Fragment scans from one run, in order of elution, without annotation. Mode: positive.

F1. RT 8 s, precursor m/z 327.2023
{"MZ": [98.983,174.989,174.992,250.994,251.001,327.205], "intensity": [455,633,633,910,999,277]}

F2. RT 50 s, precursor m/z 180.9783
{"MZ": [98.974,98.977,139.994,139.999,140.004,140.007,180.975,180.979], "intensity": [523,621,145,383,331,285,383,999]}

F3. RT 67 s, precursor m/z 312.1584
{"MZ": [181.155,227.069,245.213,263.214,263.230,263.236,295.253,312.160], "intensity": [327,671,327,327,999,835,671,999]}

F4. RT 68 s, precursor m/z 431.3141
{"MZ": [59.065,395.290,413.291,431.312,431.318], "intensity": [29,119,58,964,999]}

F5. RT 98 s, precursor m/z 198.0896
{"MZ": [98.981,127.087,139.119,156.069,156.075,156.078,156.101,157.026,170.082], "intensity": [333,333,333,444,999,777,333,444,333]}

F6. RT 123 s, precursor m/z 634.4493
{"MZ": [104.111,147.082,245.184,338.960,528.841,528.916,529.007,530.919,541.385,546.908,547.209,551.292,571.440,572.910,574.765,574.918,576.348,634.450], "intensity": [46,46,46,46,46,46,46,46,46,46,46,46,46,46,46,46,46,999]}

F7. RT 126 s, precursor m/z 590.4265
{"MZ": [484.838,573.380,588.593,590.428,590.435], "intensity": [103,160,103,839,999]}

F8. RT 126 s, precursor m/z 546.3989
{"MZ": [104.109,457.935,484.875,484.971,494.310,529.357,546.403], "intensity": [70,70,70,70,140,216,999]}

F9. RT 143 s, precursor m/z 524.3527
{"MZ": [186.080,463.218,481.215,524.354], "intensity": [109,337,217,999]}

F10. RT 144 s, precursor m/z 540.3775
{"MZ": [327.197,482.306,482.315,482.325,482.334,540.376,540.383], "intensity": [109,331,885,999,608,445,331]}

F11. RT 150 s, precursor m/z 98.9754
{"MZ": [54.986,54.992,54.998,58.064,58.071,71.059,80.983,97.000,98.974,98.979], "intensity": [117,146,73,44,29,29,46,30,999,593]}

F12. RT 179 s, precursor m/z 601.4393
{"MZ": [106.111,463.403,519.323,592.921,601.435,601.442], "intensity": [89,178,178,277,910,999]}

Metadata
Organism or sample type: Homo sapiens
Preparation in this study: Plasma lipid extraction; UPLC (ACQUITY H-Class) coupled to TripleTOF 5600 mass spectrometer.
Sample: clinical group: cervical intraepithelial neoplasia grade 2/3; material: plasma
Study: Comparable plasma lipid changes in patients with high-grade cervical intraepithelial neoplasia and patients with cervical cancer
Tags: Cervical cancer, Lipid metabolism
